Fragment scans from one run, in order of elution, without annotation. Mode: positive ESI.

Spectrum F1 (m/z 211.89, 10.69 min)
x = [69.089, 146.999, 149.092, 153.117, 165.203, 171.014, 183.112, 193.205, 196.146, 197.139]
rel_int = [32, 48, 34, 86, 44, 33, 100, 78, 41, 43]

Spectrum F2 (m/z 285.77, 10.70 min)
x = [134.980, 149.888, 216.916, 226.786, 227.980, 239.188, 240.159, 243.099, 253.202, 267.130]
rel_int = [52, 10, 14, 42, 15, 11, 100, 14, 49, 34]

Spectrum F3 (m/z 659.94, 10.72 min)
x = [547.185, 599.480, 600.497, 601.423, 615.376, 627.536, 640.721, 641.489, 642.316, 658.410]
rel_int = [19, 34, 19, 40, 22, 29, 46, 100, 35, 58]

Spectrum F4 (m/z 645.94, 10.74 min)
x = [283.323, 363.352, 459.258, 577.104, 585.607, 586.477, 587.502, 626.961, 627.561, 628.662]
rel_int = [46, 40, 100, 55, 50, 39, 56, 47, 91, 59]

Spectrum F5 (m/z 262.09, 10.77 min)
x = [134.940, 136.027, 150.024, 203.109, 205.102, 215.179, 229.127, 234.766, 243.193, 244.125]
rel_int = [100, 22, 40, 78, 25, 25, 27, 20, 24, 21]

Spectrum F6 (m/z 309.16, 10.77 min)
x = [137.022, 234.247, 236.169, 262.138, 263.232, 277.227, 280.166, 281.258, 290.140, 291.150]
rel_int = [37, 14, 15, 100, 22, 10, 88, 12, 22, 13]

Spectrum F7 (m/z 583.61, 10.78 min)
x = [301.252, 305.236, 471.051, 497.967, 523.292, 525.317, 551.446, 564.701, 565.424, 566.390]
rel_int = [51, 54, 51, 42, 41, 53, 37, 51, 100, 47]

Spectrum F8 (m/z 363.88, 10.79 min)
x = [203.157, 246.986, 275.192, 301.240, 303.168, 305.235, 306.289, 331.217, 345.221, 346.302]
rel_int = [12, 12, 37, 16, 21, 100, 13, 31, 62, 22]

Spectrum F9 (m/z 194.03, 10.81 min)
x = [119.065, 126.059, 134.960, 137.094, 160.809, 164.977, 166.016, 175.119, 175.999, 177.152]
rel_int = [23, 13, 86, 19, 24, 30, 100, 40, 42, 13]

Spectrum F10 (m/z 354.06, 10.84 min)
x = [206.080, 208.113, 265.054, 283.245, 293.066, 295.197, 321.271, 326.108, 335.216, 336.227]
rel_int = [38, 32, 24, 21, 45, 57, 54, 54, 100, 23]

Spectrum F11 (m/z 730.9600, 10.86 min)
x = [641.604, 655.053, 657.247, 669.463, 671.518, 683.733, 697.557, 701.422, 711.509, 712.716]
rel_int = [24, 36, 31, 29, 52, 24, 27, 100, 46, 29]

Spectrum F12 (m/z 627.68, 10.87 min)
x = [514.340, 515.237, 542.358, 569.355, 570.305, 583.517, 594.616, 595.446, 598.212, 609.295]
rel_int = [58, 34, 28, 72, 32, 26, 26, 37, 30, 100]

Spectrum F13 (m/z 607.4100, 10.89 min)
x = [301.346, 329.295, 495.221, 538.138, 549.392, 551.422, 575.379, 588.322, 589.390, 590.391]
rel_int = [39, 87, 56, 22, 22, 100, 25, 26, 36, 23]

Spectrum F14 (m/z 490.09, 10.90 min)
x = [377.056, 401.362, 405.120, 429.252, 431.348, 432.365, 443.443, 457.298, 471.393, 472.347]
rel_int = [26, 26, 24, 38, 100, 27, 23, 49, 84, 58]

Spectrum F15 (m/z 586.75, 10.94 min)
x = [501.123, 525.362, 527.355, 529.431, 543.302, 553.260, 554.336, 567.424, 568.301, 569.511]
rel_int = [62, 55, 73, 81, 45, 56, 92, 86, 78, 100]

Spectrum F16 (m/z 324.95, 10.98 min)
x = [212.995, 214.041, 265.186, 266.127, 267.125, 293.174, 294.139, 306.154, 307.208, 308.055]
rel_int = [11, 100, 15, 15, 35, 41, 30, 13, 46, 13]

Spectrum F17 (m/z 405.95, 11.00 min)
x = [293.181, 317.204, 320.064, 345.238, 347.249, 359.260, 361.202, 373.212, 387.301, 388.301]
rel_int = [70, 20, 21, 35, 100, 20, 27, 46, 71, 23]

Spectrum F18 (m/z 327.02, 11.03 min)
x = [214.010, 252.191, 280.159, 281.132, 291.107, 294.145, 295.127, 308.256, 309.116, 310.163]
rel_int = [6, 6, 9, 3, 4, 100, 29, 3, 11, 4]

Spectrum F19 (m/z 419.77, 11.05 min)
x = [293.037, 294.164, 315.232, 345.142, 346.258, 361.293, 387.315, 391.186, 392.191, 401.259]
rel_int = [16, 11, 19, 100, 19, 12, 15, 96, 49, 20]

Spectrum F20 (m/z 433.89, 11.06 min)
x = [262.220, 359.102, 361.214, 365.266, 375.289, 387.179, 405.144, 406.171, 415.303, 416.342]
rel_int = [16, 20, 13, 39, 24, 35, 100, 23, 20, 14]

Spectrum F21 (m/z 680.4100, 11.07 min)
x = [283.310, 429.174, 568.220, 621.662, 647.591, 648.523, 652.198, 661.459, 662.493, 663.473]
rel_int = [12, 12, 11, 11, 21, 12, 41, 14, 20, 100]

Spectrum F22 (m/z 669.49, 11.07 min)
x = [283.320, 544.269, 557.075, 583.022, 601.020, 609.462, 637.605, 641.269, 650.565, 651.593]
rel_int = [100, 39, 26, 23, 21, 27, 26, 38, 25, 26]

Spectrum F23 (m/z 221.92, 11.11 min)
x = [153.989, 162.853, 164.159, 165.075, 174.985, 176.112, 189.049, 193.211, 203.125, 204.169]
rel_int = [18, 100, 18, 67, 28, 20, 18, 49, 36, 24]

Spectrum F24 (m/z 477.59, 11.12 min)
x = [305.146, 352.279, 365.164, 373.238, 403.168, 419.301, 445.492, 449.115, 458.315, 459.331]
rel_int = [25, 38, 100, 44, 61, 35, 36, 65, 21, 83]

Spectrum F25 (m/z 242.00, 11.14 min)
x = [107.971, 158.960, 172.923, 174.032, 181.156, 197.111, 209.170, 213.234, 223.180, 224.207]
rel_int = [16, 16, 100, 20, 19, 14, 35, 10, 31, 25]

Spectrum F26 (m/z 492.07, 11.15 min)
x = [214.104, 365.176, 379.042, 422.895, 431.395, 433.440, 459.465, 460.504, 473.271, 474.358]
rel_int = [33, 24, 31, 30, 31, 61, 67, 26, 100, 31]

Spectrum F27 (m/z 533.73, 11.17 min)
x = [276.857, 421.228, 465.223, 473.408, 474.334, 475.352, 488.155, 515.357, 516.289, 517.254]
rel_int = [25, 28, 61, 36, 28, 52, 33, 95, 100, 36]

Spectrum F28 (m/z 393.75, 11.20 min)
x = [125.956, 281.172, 282.170, 290.262, 291.310, 333.212, 335.309, 336.348, 361.258, 375.270]
rel_int = [14, 10, 10, 100, 19, 7, 89, 21, 8, 15]

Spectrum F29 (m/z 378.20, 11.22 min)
x = [289.216, 315.389, 316.066, 317.268, 319.327, 331.266, 332.343, 333.316, 345.208, 359.284]
rel_int = [22, 26, 33, 26, 100, 22, 24, 23, 59, 74]

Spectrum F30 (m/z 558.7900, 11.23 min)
x = [320.188, 387.220, 388.274, 433.271, 512.336, 513.371, 529.484, 530.303, 531.248, 541.438]
rel_int = [33, 100, 26, 30, 37, 17, 17, 81, 26, 26]

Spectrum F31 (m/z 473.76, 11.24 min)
x = [305.307, 361.171, 385.463, 413.310, 415.241, 429.306, 437.255, 441.334, 455.251, 456.269]
rel_int = [42, 82, 22, 27, 58, 29, 20, 48, 100, 37]

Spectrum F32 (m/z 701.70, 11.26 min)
x = [451.342, 633.289, 641.425, 642.579, 643.487, 668.483, 669.363, 682.707, 683.582, 684.521]
rel_int = [46, 43, 96, 41, 47, 40, 100, 65, 97, 63]

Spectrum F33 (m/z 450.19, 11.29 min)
x = [337.169, 346.345, 377.308, 389.352, 391.454, 393.204, 405.338, 419.225, 431.364, 433.361]
rel_int = [57, 61, 26, 30, 95, 23, 24, 100, 32, 35]

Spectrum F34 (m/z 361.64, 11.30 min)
x = [121.998, 191.157, 213.979, 301.174, 303.220, 317.253, 329.210, 334.137, 342.308, 343.284]
rel_int = [34, 25, 100, 23, 41, 23, 35, 27, 19, 41]

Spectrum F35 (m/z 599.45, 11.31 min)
x = [408.947, 436.324, 486.035, 487.109, 530.235, 535.196, 538.605, 580.706, 581.352, 582.363]
rel_int = [23, 41, 36, 34, 25, 30, 18, 60, 100, 26]

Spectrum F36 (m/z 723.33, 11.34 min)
x = [533.172, 610.013, 637.229, 653.975, 659.230, 663.249, 675.987, 677.749, 704.236, 705.140]
rel_int = [29, 31, 14, 25, 80, 19, 21, 14, 18, 100]

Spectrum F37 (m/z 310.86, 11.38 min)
x = [142.944, 165.033, 200.062, 251.155, 253.205, 268.227, 278.231, 279.209, 292.095, 293.156]
rel_int = [65, 45, 79, 46, 88, 42, 44, 98, 46, 100]

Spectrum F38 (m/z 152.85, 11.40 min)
x = [89.088, 92.965, 95.003, 109.055, 111.107, 120.096, 120.997, 125.119, 134.064, 135.129]
rel_int = [25, 42, 35, 32, 67, 24, 24, 46, 84, 100]

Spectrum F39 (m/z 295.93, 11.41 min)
x = [192.179, 207.135, 235.187, 237.181, 249.290, 251.199, 253.291, 263.191, 277.272, 278.270]
rel_int = [14, 48, 24, 100, 20, 26, 14, 22, 73, 19]

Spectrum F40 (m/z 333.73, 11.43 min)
x = [136.071, 208.168, 228.107, 240.273, 261.194, 275.185, 287.126, 305.229, 315.102, 316.101]
rel_int = [16, 16, 20, 18, 100, 12, 13, 20, 14, 13]

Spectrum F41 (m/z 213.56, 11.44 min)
x = [76.888, 131.091, 144.951, 153.055, 158.075, 170.040, 180.975, 195.045, 196.089, 198.851]
rel_int = [31, 17, 33, 20, 17, 31, 84, 100, 78, 21]

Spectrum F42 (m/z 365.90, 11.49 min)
x = [125.995, 185.100, 203.058, 247.166, 262.263, 305.246, 307.312, 319.063, 321.194, 347.232]
rel_int = [19, 48, 74, 8, 100, 14, 90, 10, 7, 18]

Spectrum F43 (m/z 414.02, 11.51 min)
x = [135.047, 170.938, 188.954, 301.192, 302.211, 329.281, 345.227, 395.340, 396.440, 397.209]
rel_int = [5, 10, 9, 100, 15, 2, 1, 2, 2, 2]

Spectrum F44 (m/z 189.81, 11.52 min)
x = [103.996, 130.148, 133.009, 144.039, 147.013, 160.061, 162.001, 171.162, 172.107, 173.096]
rel_int = [13, 12, 31, 92, 29, 15, 13, 25, 95, 100]

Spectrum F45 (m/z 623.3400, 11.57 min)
x = [469.363, 509.506, 510.229, 554.257, 563.174, 578.279, 590.394, 591.354, 604.442, 605.402]
rel_int = [30, 28, 61, 31, 32, 32, 40, 55, 86, 100]

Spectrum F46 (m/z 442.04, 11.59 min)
x = [135.022, 315.211, 316.307, 329.222, 381.368, 399.337, 408.671, 409.288, 423.344, 424.211]
rel_int = [68, 100, 17, 22, 22, 13, 12, 23, 28, 38]

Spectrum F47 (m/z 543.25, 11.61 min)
x = [417.196, 430.132, 470.293, 483.290, 485.351, 510.467, 511.403, 516.347, 524.299, 525.352]
rel_int = [34, 32, 34, 54, 54, 35, 40, 85, 53, 100]

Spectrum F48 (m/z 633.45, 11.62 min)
x = [520.108, 544.365, 572.611, 573.574, 574.610, 600.447, 604.451, 605.253, 614.442, 615.508]
rel_int = [47, 31, 37, 63, 84, 48, 38, 23, 100, 91]

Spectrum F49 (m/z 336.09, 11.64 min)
x = [148.065, 180.036, 247.149, 275.155, 277.137, 278.212, 303.154, 305.238, 317.145, 318.233]
rel_int = [21, 13, 30, 27, 100, 16, 45, 55, 54, 17]

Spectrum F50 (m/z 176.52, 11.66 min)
x = [105.091, 106.981, 107.936, 116.101, 134.118, 135.109, 149.057, 154.073, 159.038, 160.057]
rel_int = [48, 39, 27, 47, 38, 27, 52, 41, 100, 69]

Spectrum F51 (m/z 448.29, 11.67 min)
x = [305.279, 337.193, 344.324, 346.368, 389.330, 390.335, 403.270, 415.265, 430.265, 431.259]
rel_int = [53, 78, 39, 73, 100, 32, 37, 34, 46, 33]

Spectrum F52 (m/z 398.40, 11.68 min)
x = [286.078, 309.314, 329.326, 330.264, 337.293, 339.211, 365.293, 366.201, 379.256, 380.237]
rel_int = [8, 6, 100, 20, 6, 5, 10, 5, 10, 7]

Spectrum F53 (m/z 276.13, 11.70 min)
x = [165.062, 191.098, 201.126, 208.065, 217.096, 221.117, 231.182, 245.005, 247.145, 257.150]
rel_int = [100, 49, 32, 42, 95, 30, 98, 40, 50, 32]

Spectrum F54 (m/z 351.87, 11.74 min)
x = [211.045, 263.234, 275.169, 291.132, 292.337, 293.121, 307.068, 319.227, 333.210, 334.194]
rel_int = [18, 18, 19, 35, 25, 86, 18, 62, 100, 25]

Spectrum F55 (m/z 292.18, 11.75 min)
x = [158.994, 207.980, 237.236, 245.234, 247.234, 248.130, 259.071, 263.151, 273.297, 275.311]
rel_int = [94, 33, 34, 29, 60, 28, 68, 31, 100, 48]

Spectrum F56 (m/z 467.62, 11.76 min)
x = [355.001, 355.928, 398.217, 406.304, 407.660, 408.350, 434.326, 435.443, 448.310, 449.314]
rel_int = [93, 45, 72, 46, 73, 55, 100, 55, 98, 90]

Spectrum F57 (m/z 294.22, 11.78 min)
x = [207.227, 219.083, 221.209, 235.212, 237.245, 248.282, 251.154, 263.162, 275.331, 277.235]
rel_int = [66, 42, 51, 87, 100, 67, 88, 67, 80, 100]

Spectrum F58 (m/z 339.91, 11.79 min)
x = [135.036, 192.110, 251.094, 279.148, 280.130, 281.209, 307.240, 321.223, 322.073, 325.100]
rel_int = [21, 22, 24, 30, 23, 84, 58, 100, 56, 33]

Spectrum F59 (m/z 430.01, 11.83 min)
x = [180.035, 305.127, 311.384, 326.159, 327.115, 340.095, 358.208, 402.176, 403.189, 412.155]
rel_int = [1, 5, 5, 11, 2, 3, 3, 100, 14, 7]

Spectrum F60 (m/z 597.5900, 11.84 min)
x = [277.207, 358.129, 408.060, 414.448, 435.225, 436.336, 453.300, 533.980, 579.348, 580.073]
rel_int = [16, 12, 24, 16, 56, 17, 13, 71, 26, 100]

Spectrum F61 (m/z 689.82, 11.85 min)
x = [283.351, 527.288, 577.176, 621.017, 629.349, 630.493, 631.518, 657.456, 670.773, 671.663]
rel_int = [53, 100, 57, 53, 97, 63, 79, 66, 70, 87]

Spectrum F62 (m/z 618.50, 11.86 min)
x = [481.054, 505.285, 506.285, 550.021, 557.647, 558.323, 559.411, 560.423, 599.499, 600.532]
rel_int = [21, 19, 22, 22, 37, 100, 77, 20, 31, 29]

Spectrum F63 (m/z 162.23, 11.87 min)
x = [81.057, 102.980, 105.048, 114.950, 119.035, 121.115, 133.047, 134.035, 135.128, 143.090]
rel_int = [7, 5, 5, 32, 27, 20, 100, 14, 11, 9]

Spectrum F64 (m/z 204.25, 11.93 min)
x = [84.994, 87.977, 116.051, 120.896, 130.096, 134.969, 158.197, 171.070, 186.140, 187.121]
rel_int = [25, 21, 19, 28, 35, 100, 48, 26, 17, 38]

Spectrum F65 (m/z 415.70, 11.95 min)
x = [171.069, 189.113, 191.150, 301.192, 302.172, 303.101, 325.055, 329.380, 396.415, 397.296]
rel_int = [8, 9, 8, 43, 100, 29, 8, 11, 10, 14]

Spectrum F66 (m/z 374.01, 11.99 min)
x = [150.073, 228.193, 249.301, 261.126, 262.069, 313.148, 329.247, 355.173, 356.385, 357.259]
rel_int = [50, 59, 44, 40, 48, 39, 31, 39, 100, 80]

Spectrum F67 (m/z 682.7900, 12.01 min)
x = [512.300, 569.272, 570.196, 597.414, 623.384, 637.320, 649.562, 653.295, 655.266, 664.400]
rel_int = [46, 66, 45, 74, 46, 68, 51, 62, 100, 100]

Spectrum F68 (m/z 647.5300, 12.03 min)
x = [365.207, 534.099, 536.089, 579.385, 587.423, 589.390, 601.030, 615.516, 628.502, 629.426]
rel_int = [49, 64, 48, 100, 67, 51, 45, 60, 58, 69]

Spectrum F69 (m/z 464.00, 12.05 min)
x = [337.232, 375.339, 377.307, 401.292, 403.166, 405.297, 417.360, 431.441, 445.307, 446.363]
rel_int = [71, 26, 24, 22, 37, 53, 20, 100, 84, 35]

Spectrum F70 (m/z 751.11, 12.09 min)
x = [493.431, 638.668, 669.128, 690.146, 691.569, 706.292, 707.762, 717.601, 718.655, 732.466]
rel_int = [12, 11, 31, 10, 27, 17, 10, 100, 22, 17]

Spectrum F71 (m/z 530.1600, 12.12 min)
x = [417.000, 441.309, 469.319, 471.391, 485.428, 497.334, 502.239, 511.400, 512.441, 513.406]
rel_int = [63, 35, 31, 59, 48, 80, 32, 100, 64, 30]

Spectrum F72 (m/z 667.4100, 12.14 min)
x = [385.151, 554.304, 555.115, 607.464, 609.417, 610.397, 634.520, 635.564, 648.364, 649.395]
rel_int = [100, 98, 81, 51, 53, 79, 45, 71, 73, 98]

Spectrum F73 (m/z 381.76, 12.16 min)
x = [191.058, 278.216, 279.339, 321.220, 322.372, 323.176, 335.257, 349.335, 363.213, 364.251]
rel_int = [46, 42, 30, 57, 86, 63, 47, 100, 82, 52]

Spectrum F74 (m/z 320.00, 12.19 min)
x = [208.100, 214.157, 241.106, 261.310, 263.231, 287.269, 288.170, 291.079, 301.358, 302.229]
rel_int = [32, 25, 23, 100, 28, 33, 26, 26, 56, 30]

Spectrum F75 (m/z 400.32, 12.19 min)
x = [288.128, 296.286, 299.311, 311.292, 341.231, 367.229, 372.197, 381.270, 382.230, 383.203]
rel_int = [3, 100, 7, 10, 4, 6, 5, 3, 3, 3]

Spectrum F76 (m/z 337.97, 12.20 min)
x = [189.178, 234.249, 247.048, 249.157, 277.167, 279.216, 293.287, 305.251, 319.228, 320.299]
rel_int = [13, 16, 30, 22, 24, 100, 15, 23, 61, 13]

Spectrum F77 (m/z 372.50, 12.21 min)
x = [259.096, 268.287, 283.271, 313.254, 329.275, 339.194, 340.279, 353.236, 354.414, 355.233]
rel_int = [9, 100, 21, 10, 6, 21, 7, 7, 8, 13]

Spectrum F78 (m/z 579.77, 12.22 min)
x = [261.120, 301.323, 330.253, 342.188, 451.194, 467.136, 534.268, 547.438, 561.437, 562.348]
rel_int = [100, 36, 23, 57, 18, 18, 61, 15, 24, 17]

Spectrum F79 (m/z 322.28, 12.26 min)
x = [196.180, 200.061, 232.218, 263.210, 265.062, 289.297, 294.061, 303.144, 304.372, 305.165]
rel_int = [21, 17, 15, 47, 25, 42, 15, 19, 27, 100]

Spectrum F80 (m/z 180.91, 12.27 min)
x = [100.974, 101.876, 120.958, 123.011, 134.923, 148.056, 152.084, 162.141, 163.084, 164.148]
rel_int = [43, 24, 18, 100, 11, 50, 20, 20, 67, 31]

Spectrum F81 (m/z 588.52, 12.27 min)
x = [305.187, 475.131, 519.048, 520.183, 527.018, 529.560, 530.495, 555.423, 569.554, 570.425]
rel_int = [100, 21, 21, 29, 16, 40, 17, 25, 36, 21]

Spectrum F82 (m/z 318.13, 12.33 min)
x = [191.117, 192.080, 205.029, 249.131, 261.262, 271.129, 273.163, 284.952, 299.186, 300.199]
rel_int = [59, 37, 44, 70, 100, 51, 57, 39, 61, 54]

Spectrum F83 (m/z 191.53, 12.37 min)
x = [101.136, 117.156, 123.968, 130.154, 132.936, 134.993, 140.048, 173.158, 174.023, 175.121]
rel_int = [9, 7, 18, 10, 22, 13, 7, 61, 100, 18]

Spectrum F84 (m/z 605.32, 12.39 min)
x = [493.235, 537.169, 545.326, 547.517, 560.730, 572.291, 573.457, 576.380, 586.686, 587.707]
rel_int = [30, 30, 37, 44, 32, 24, 31, 33, 72, 100]

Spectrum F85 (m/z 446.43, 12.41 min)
x = [305.306, 333.248, 344.297, 387.354, 389.369, 401.331, 413.451, 415.417, 427.341, 429.474]
rel_int = [39, 60, 54, 50, 100, 53, 44, 38, 46, 83]

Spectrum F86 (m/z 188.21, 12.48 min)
x = [93.037, 106.974, 118.131, 119.036, 131.070, 145.099, 146.105, 147.143, 156.991, 161.156]
rel_int = [12, 14, 20, 49, 58, 100, 13, 24, 32, 24]

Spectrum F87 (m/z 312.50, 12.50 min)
x = [200.063, 200.915, 253.146, 255.182, 268.278, 269.203, 279.181, 293.224, 294.221, 295.122]
rel_int = [90, 44, 49, 50, 84, 47, 52, 60, 100, 62]

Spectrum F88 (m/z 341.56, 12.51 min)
x = [208.087, 209.265, 253.225, 254.047, 281.210, 309.228, 311.040, 322.334, 323.268, 325.110]
rel_int = [30, 30, 21, 22, 35, 43, 27, 54, 100, 24]

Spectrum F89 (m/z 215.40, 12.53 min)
x = [110.984, 144.173, 150.998, 159.118, 171.182, 172.162, 173.077, 183.152, 197.155, 200.236]
rel_int = [18, 8, 24, 16, 9, 9, 15, 100, 16, 16]

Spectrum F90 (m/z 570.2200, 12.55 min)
x = [457.218, 511.101, 524.387, 525.364, 539.473, 542.389, 543.353, 551.378, 552.498, 553.392]
rel_int = [56, 51, 62, 64, 48, 57, 82, 100, 89, 90]

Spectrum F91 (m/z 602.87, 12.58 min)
x = [305.310, 430.191, 477.265, 482.110, 498.219, 528.126, 529.198, 530.276, 574.275, 575.273]
rel_int = [18, 22, 28, 18, 54, 82, 24, 31, 100, 27]

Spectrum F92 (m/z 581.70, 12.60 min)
x = [261.066, 330.044, 342.198, 343.265, 455.126, 456.214, 534.261, 535.318, 562.518, 563.447]
rel_int = [100, 42, 43, 12, 23, 16, 45, 18, 12, 17]

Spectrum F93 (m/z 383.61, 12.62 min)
x = [293.049, 305.190, 315.163, 321.042, 323.373, 324.283, 339.243, 349.040, 351.364, 367.263]
rel_int = [8, 30, 3, 66, 2, 2, 2, 100, 4, 17]

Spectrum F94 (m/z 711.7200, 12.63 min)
x = [395.399, 626.677, 651.559, 665.125, 666.048, 678.768, 692.203, 693.274, 695.295, 700.976]
rel_int = [62, 59, 70, 86, 97, 60, 100, 81, 77, 58]

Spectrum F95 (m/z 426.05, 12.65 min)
x = [334.137, 348.132, 362.078, 363.083, 376.112, 378.205, 379.363, 380.133, 408.072, 409.005]
rel_int = [6, 4, 22, 5, 14, 17, 4, 11, 100, 19]

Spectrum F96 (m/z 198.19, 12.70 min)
x = [123.052, 125.067, 136.954, 139.087, 153.142, 165.142, 167.172, 179.066, 180.079, 181.033]
rel_int = [25, 13, 15, 55, 16, 31, 17, 100, 23, 33]

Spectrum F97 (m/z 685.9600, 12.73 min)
x = [429.122, 430.166, 431.104, 476.766, 627.620, 655.015, 656.109, 667.365, 668.632, 673.007]
rel_int = [100, 49, 61, 56, 43, 38, 43, 64, 41, 39]

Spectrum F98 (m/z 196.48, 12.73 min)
x = [123.101, 137.127, 137.946, 139.060, 152.037, 160.991, 162.997, 165.157, 178.023, 179.135]
rel_int = [18, 12, 15, 71, 100, 15, 13, 19, 12, 59]

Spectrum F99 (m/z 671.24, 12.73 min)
x = [284.356, 305.282, 311.325, 389.072, 611.478, 613.584, 651.566, 652.613, 653.634, 654.696]
rel_int = [10, 11, 12, 100, 11, 12, 18, 20, 39, 12]

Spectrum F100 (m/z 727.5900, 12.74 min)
x = [430.184, 607.184, 623.346, 653.282, 654.221, 655.298, 699.298, 700.383, 708.676, 709.611]
rel_int = [19, 12, 28, 60, 20, 19, 100, 27, 17, 13]

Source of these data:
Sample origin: Mus musculus
Instrument: LTQ FT
Material: abdomen tissue section
Project: mouse embryo tissue section nanoDESI data dependent collection
